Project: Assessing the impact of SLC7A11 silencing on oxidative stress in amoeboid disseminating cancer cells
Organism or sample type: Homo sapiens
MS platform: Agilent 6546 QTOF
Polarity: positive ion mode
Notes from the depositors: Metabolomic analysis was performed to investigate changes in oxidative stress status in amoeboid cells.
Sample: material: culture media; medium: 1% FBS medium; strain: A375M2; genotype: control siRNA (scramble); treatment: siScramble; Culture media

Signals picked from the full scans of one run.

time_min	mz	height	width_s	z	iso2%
9.45	341.111	1.7e4	4	-	-
9.45	322.134	1.6e4	5	-	-
9.45	857.687	1.4e4	5	2	-
9.45	951.056	1.4e4	5	-	-
9.45	407.185	1.4e4	8	-	-
9.45	118.064	1.2e4	8	-	-
9.45	686.553	1.1e4	4	-	-
9.45	797.074	1.1e4	3	-	-
9.45	820.627	1.0e4	4	-	-
9.45	454.126	9.9e3	5	-	-
9.45	1025.529	9.6e3	4	-	-
9.45	857.437	9.4e3	6	2	-
9.45	675.412	9.2e3	4	-	-
9.45	107.055	8.3e3	8	-	-
9.45	813.040	7.3e3	4	-	-
9.45	686.350	7.3e3	5	-	-
9.45	355.169	7.3e3	4	-	-
9.45	820.828	6.4e3	4	-	-
9.45	404.145	6.4e3	7	-	-
9.46	311.155	1.6e4	5	-	-
9.46	108.055	1.4e4	7	-	-
9.46	615.193	1.3e4	5	-	-
9.46	759.120	1.3e4	6	1	36
9.46	484.309	1.2e4	6	1	-
9.46	1336.291	1.1e4	5	-	-
9.46	146.059	1.1e4	8	-	-
9.46	905.251	1.1e4	6	1	-
9.46	937.322	1.0e4	4	-	-
9.46	1011.308	7.9e3	4	-	-
9.46	117.056	7.2e3	7	-	-
9.46	594.214	6.9e3	9	-	-
9.46	580.660	6.6e3	6	2	-
9.46	992.322	6.3e3	4	-	-
9.48	119.048	3.7e4	7	1	-
9.48	251.100	3.4e4	6	-	-
9.48	1160.313	3.1e4	17	-	-
9.48	120.043	3.0e4	7	-	-
9.48	289.173	2.0e4	5	-	-
9.48	105.044	1.4e4	8	-	-
9.48	106.064	1.3e4	8	-	-
9.48	279.131	1.1e4	9	-	-
9.48	162.090	1.1e4	7	-	-
9.48	419.128	9.3e3	6	-	-
9.48	121.064	8.3e3	7	-	-
9.48	292.080	8.0e3	19	-	-
9.48	118.040	6.6e3	7	-	-
9.48	283.071	6.2e3	7	-	-
9.50	372.119	4.3e4	5	-	-
9.50	147.043	2.5e4	7	-	-
9.50	165.061	1.4e4	8	-	-
9.50	295.072	8.4e3	16	-	-
9.50	130.158	7.8e3	5	-	-
9.50	133.051	7.4e3	7	-	-
9.50	957.067	6.8e3	7	-	-
9.50	997.317	6.6e3	18	-	-
9.50	957.665	6.2e3	5	-	-
9.51	696.532	1.2e4	4	-	-
9.51	1297.325	1.1e4	19	1	-
9.51	797.891	8.3e3	6	-	-
9.51	957.270	7.8e3	5	-	-
9.51	113.070	7.3e3	8	-	-
9.51	798.059	6.6e3	4	-	-
9.53	987.752	3.6e4	5	-	-
9.53	987.502	3.3e4	5	2	-
9.53	143.080	2.9e4	7	-	-
9.53	124.074	1.8e4	7	-	-
9.53	790.202	1.7e4	6	-	-
9.53	988.254	1.7e4	6	-	-
9.53	790.403	1.6e4	6	-	-
9.53	141.064	1.6e4	7	-	-
9.53	987.252	1.3e4	6	-	-
9.53	155.080	1.2e4	9	-	-
9.53	795.001	1.1e4	5	-	-
9.53	790.604	1.1e4	7	-	-
9.53	794.803	9.9e3	5	-	-
9.53	790.003	9.9e3	4	-	-
9.53	1127.547	9.6e3	4	-	-
9.53	1316.665	8.7e3	4	-	-
9.53	992.997	8.2e3	6	-	-
9.53	1316.332	8.1e3	5	1	-
9.53	432.276	8.1e3	5	-	-
9.55	155.116	3.9e4	7	1	-
9.55	169.132	3.7e4	7	1	-
9.55	215.137	1.3e4	7	-	-
9.55	127.062	1.2e4	8	-	-
9.55	198.100	8.7e3	5	-	-
9.55	790.803	8.4e3	5	-	-
9.55	794.601	8.3e3	4	-	-
9.55	958.239	7.8e3	4	-	-
9.55	794.794	7.6e3	6	-	-
9.55	179.116	7.5e3	6	-	-
9.55	101.070	6.9e3	6	-	-
9.55	993.249	6.8e3	7	-	-
9.55	453.207	6.6e3	4	-	-
9.55	144.100	6.5e3	12	-	-
9.56	110.059	1.8e4	12	-	-
9.56	108.043	8.2e3	15	-	-
9.58	169.096	1.8e4	8	-	-
9.58	247.108	1.4e4	7	-	-
9.58	199.106	1.1e4	6	-	-
9.60	227.100	3.4e4	7	1	-
9.60	202.051	2.1e4	10	-	-
9.60	139.085	1.3e4	6	-	-
9.60	142.031	1.1e4	17	-	-
9.60	176.072	7.6e3	6	-	-
9.60	153.064	6.7e3	6	-	-
9.61	362.238	3.4e4	7	1	-
9.61	561.466	2.2e4	16	-	-
9.61	130.049	1.6e4	16	-	-
9.61	991.256	1.4e4	6	-	-
9.61	343.097	1.1e4	12	-	-
9.61	561.581	9.4e3	15	3	-
9.61	561.994	9.1e3	15	2	-
9.61	184.063	7.8e3	11	-	-
9.61	665.606	7.7e3	5	-	-
9.61	1118.357	7.1e3	12	1	-
9.63	128.069	4.1e4	16	-	-
9.63	186.056	1.7e4	15	-	-
9.63	239.083	1.4e4	16	-	-
9.63	184.041	1.2e4	16	-	-
9.63	611.480	1.1e4	6	-	-
9.63	991.004	1.0e4	6	2	-
9.63	136.038	8.4e3	11	-	-
9.63	561.846	8.0e3	8	-	-
9.63	793.206	7.6e3	7	-	-
9.63	521.252	7.4e3	6	-	-
9.63	990.756	6.9e3	6	1	-
9.63	561.606	6.7e3	15	-	-
9.65	558.182	5.0e4	17	1	-
9.65	113.004	3.7e4	16	-	-
9.65	1142.343	3.4e4	9	-	-
9.65	243.168	2.1e4	10	-	-
9.65	464.169	1.9e4	5	-	-
9.65	1161.312	1.8e4	17	1	-
9.65	550.844	1.8e4	5	2	-
9.65	289.086	1.5e4	10	-	-
9.65	306.096	1.5e4	17	-	-
9.65	422.137	1.2e4	8	-	-
9.65	974.500	1.2e4	5	-	-
9.65	562.004	1.0e4	13	2	-
9.65	561.553	8.9e3	16	3	-
9.65	329.078	8.8e3	12	-	-
9.65	665.856	8.2e3	5	-	-
9.65	170.116	7.2e3	10	-	-
9.65	372.107	7.1e3	7	-	-
9.65	669.485	7.0e3	5	-	-
9.65	561.898	6.6e3	15	-	-
9.65	561.735	6.3e3	15	3	-
9.66	974.701	1.3e4	6	-	-
9.66	561.639	9.6e3	18	-	-
9.66	441.094	9.5e3	9	-	-
9.66	696.504	9.3e3	6	-	-
9.66	974.902	9.1e3	6	-	-
9.66	696.359	8.9e3	7	-	-
9.66	561.696	8.8e3	15	3	-
9.66	974.513	8.8e3	5	-	-
9.66	812.255	8.8e3	6	2	-
9.66	561.614	8.7e3	7	3	-
9.66	561.524	8.5e3	16	2	-
9.66	598.136	8.2e3	10	-	-
9.66	696.648	8.2e3	6	-	-
9.66	561.816	7.8e3	12	-	-
9.66	383.089	7.8e3	8	-	-
9.66	974.302	7.6e3	6	-	-
9.66	561.712	7.6e3	12	3	-
9.66	561.929	7.5e3	15	-	-
9.66	812.090	7.4e3	6	3	-
9.66	561.791	6.8e3	13	-	-
9.66	112.020	6.2e3	13	-	-
9.68	584.298	4.1e4	4	-	-
9.68	156.064	2.2e4	16	-	-
9.68	580.162	2.1e4	11	1	-
9.68	289.173	2.0e4	10	-	-
9.68	413.099	1.8e4	9	1	-
9.68	996.316	1.5e4	17	-	-
9.68	593.174	1.3e4	8	-	-
9.68	266.136	1.3e4	5	-	-
9.68	561.496	1.2e4	17	3	-
9.68	277.066	1.1e4	11	-	-
9.68	313.082	1.1e4	19	-	-
9.68	451.211	1.1e4	7	-	-
9.68	704.706	8.4e3	4	3	-
9.68	583.453	6.2e3	6	2	-
9.68	812.082	6.2e3	5	3	-
9.70	300.069	4.4e4	12	2	-
9.70	1335.272	2.9e4	19	1	26
9.70	571.339	1.7e4	7	1	-
9.70	771.383	1.3e4	7	-	-
9.70	1165.324	9.9e3	10	1	-
9.70	424.149	6.5e3	4	-	-
9.71	920.866	3.5e4	5	-	-
9.71	920.665	3.4e4	5	-	-
9.71	920.464	2.8e4	5	-	-
9.71	136.074	2.7e4	6	-	-
9.71	767.222	2.3e4	5	3	-
9.71	771.052	2.2e4	6	3	-
9.71	921.066	2.1e4	5	-	-
9.71	770.886	1.9e4	5	3	-
9.71	1150.328	1.8e4	4	2	-
9.71	921.267	1.7e4	4	-	-
